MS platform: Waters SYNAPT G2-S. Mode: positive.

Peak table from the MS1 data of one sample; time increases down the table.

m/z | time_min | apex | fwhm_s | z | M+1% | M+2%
381.107 | 12.18 | 8.4e2 | 104 | - | - | -
373.218 | 12.18 | 6.3e2 | 106 | - | - | -
216.130 | 12.18 | 4.9e2 | 60 | - | - | -
245.137 | 12.18 | 4.5e2 | 36 | - | - | -
191.129 | 12.18 | 3.9e2 | 113 | - | - | -
120.081 | 12.18 | 3.2e2 | 141 | - | - | -
349.178 | 12.18 | 2.9e2 | 25 | - | - | -
229.140 | 12.26 | 5.3e3 | 246 | - | - | -
259.115 | 12.26 | 5.4e2 | 125 | - | - | -
139.086 | 12.26 | 4.5e2 | 124 | - | - | -
138.091 | 12.26 | 3.6e2 | 125 | - | - | -
168.138 | 12.26 | 3.1e2 | 48 | - | - | -
125.107 | 12.32 | 1.5e3 | 221 | 1 | 17 | -
355.150 | 12.32 | 9.1e2 | 16 | - | - | -
377.119 | 12.32 | 6.7e2 | 153 | - | - | -
231.118 | 12.32 | 6.3e2 | 32 | - | - | -
136.022 | 12.32 | 4.9e2 | 181 | - | - | -
152.107 | 12.32 | 3.4e2 | 40 | - | - | -
167.117 | 12.32 | 3.0e2 | 64 | - | - | -
127.087 | 12.32 | 2.8e2 | 20 | - | - | -
110.061 | 12.32 | 2.8e2 | 23 | - | - | -
815.698 | 12.32 | 2.8e2 | 33 | - | - | -
329.154 | 12.32 | 2.8e2 | 28 | - | - | -
316.179 | 12.32 | 2.7e2 | 48 | - | - | -
274.097 | 12.32 | 2.6e2 | 35 | - | - | -
396.871 | 12.32 | 2.6e2 | 48 | - | - | -
279.092 | 12.40 | 1.4e3 | 250 | - | - | -
271.151 | 12.40 | 1.2e3 | 211 | 1 | 18 | -
289.153 | 12.40 | 6.1e2 | 93 | - | - | -
377.210 | 12.40 | 3.7e2 | 40 | - | - | -
333.333 | 12.40 | 3.7e2 | 76 | - | - | -
509.196 | 12.40 | 3.6e2 | 36 | - | - | -
719.528 | 12.40 | 3.6e2 | 23 | - | - | -
126.078 | 12.40 | 3.4e2 | 69 | - | - | -
733.530 | 12.40 | 3.4e2 | 60 | - | - | -
231.251 | 12.40 | 2.6e2 | 20 | - | - | -
141.102 | 12.40 | 2.4e2 | 32 | - | - | -
109.076 | 12.46 | 8.4e2 | 93 | - | - | -
550.625 | 12.46 | 7.1e2 | 73 | - | - | -
258.278 | 12.46 | 6.9e2 | 157 | - | - | -
239.088 | 12.46 | 6.5e2 | 76 | - | - | -
226.159 | 12.46 | 5.4e2 | 56 | - | - | -
178.133 | 12.46 | 3.9e2 | 161 | - | - | -
156.081 | 12.46 | 3.1e2 | 32 | - | - | -
177.102 | 12.46 | 2.6e2 | 28 | - | - | -
233.077 | 12.52 | 8.9e2 | 251 | - | - | -
149.082 | 12.52 | 6.1e2 | 56 | - | - | -
192.112 | 12.52 | 4.2e2 | 52 | - | - | -
818.667 | 12.52 | 3.3e2 | 20 | - | - | -
206.128 | 12.52 | 3.3e2 | 16 | - | - | -
134.096 | 12.52 | 3.0e2 | 81 | - | - | -
428.823 | 12.52 | 2.1e2 | 40 | - | - | -
332.330 | 12.60 | 1.2e3 | 234 | - | - | -
137.107 | 12.60 | 1.0e3 | 157 | - | - | -
230.139 | 12.60 | 8.1e2 | 36 | - | - | -
175.132 | 12.60 | 6.1e2 | 181 | - | - | -
176.118 | 12.60 | 5.7e2 | 226 | - | - | -
193.131 | 12.60 | 5.3e2 | 108 | - | - | -
413.322 | 12.60 | 4.6e2 | 68 | - | - | -
420.878 | 12.60 | 4.2e2 | 36 | - | - | -
227.126 | 12.60 | 3.8e2 | 211 | - | - | -
130.159 | 12.60 | 2.9e2 | 41 | - | - | -
151.096 | 12.60 | 2.8e2 | 48 | - | - | -
230.247 | 12.65 | 1.2e3 | 234 | - | - | -
162.102 | 12.65 | 8.8e2 | 194 | - | - | -
245.135 | 12.65 | 5.8e2 | 149 | - | - | -
745.589 | 12.65 | 5.6e2 | 48 | - | - | -
421.144 | 12.65 | 5.3e2 | 98 | - | - | -
845.690 | 12.65 | 5.1e2 | 85 | - | - | -
329.229 | 12.65 | 4.8e2 | 43 | - | - | -
719.515 | 12.65 | 4.4e2 | 48 | - | - | -
630.788 | 12.65 | 2.4e2 | 53 | - | - | -
684.198 | 12.73 | 5.4e3 | 25 | - | - | -
685.199 | 12.73 | 4.1e3 | 20 | - | - | -
705.127 | 12.73 | 4.0e3 | 28 | 1 | 60 | 54
686.198 | 12.73 | 3.0e3 | 16 | 1 | 35 | -
375.212 | 12.73 | 1.6e3 | 198 | - | - | -
301.074 | 12.73 | 1.5e3 | 248 | - | - | -
331.207 | 12.73 | 9.1e2 | 219 | - | - | -
333.093 | 12.73 | 7.4e2 | 141 | - | - | -
771.607 | 12.73 | 6.5e2 | 28 | - | - | -
360.361 | 12.73 | 5.2e2 | 108 | - | - | -
614.647 | 12.73 | 5.2e2 | 37 | - | - | -
705.501 | 12.73 | 4.6e2 | 65 | - | - | -
581.272 | 12.73 | 4.6e2 | 28 | - | - | -
630.014 | 12.73 | 3.8e2 | 28 | - | - | -
714.230 | 12.73 | 2.7e2 | 25 | - | - | -
399.243 | 12.73 | 2.4e2 | 28 | - | - | -
149.023 | 12.73 | 2.3e2 | 36 | - | - | -
125.082 | 12.79 | 3.4e3 | 235 | - | - | -
123.092 | 12.79 | 1.6e3 | 223 | - | - | -
138.102 | 12.79 | 1.3e3 | 69 | - | - | -
136.112 | 12.79 | 9.8e2 | 50 | - | - | -
761.561 | 12.79 | 6.8e2 | 40 | 1 | 55 | -
634.980 | 12.79 | 5.6e2 | 13 | - | - | -
787.583 | 12.79 | 5.5e2 | 65 | - | - | -
580.666 | 12.79 | 5.1e2 | 32 | 3 | 111 | -
430.385 | 12.79 | 4.6e2 | 36 | - | - | -
595.344 | 12.79 | 4.5e2 | 23 | 3 | 97 | -
639.970 | 12.79 | 4.4e2 | 20 | - | - | -
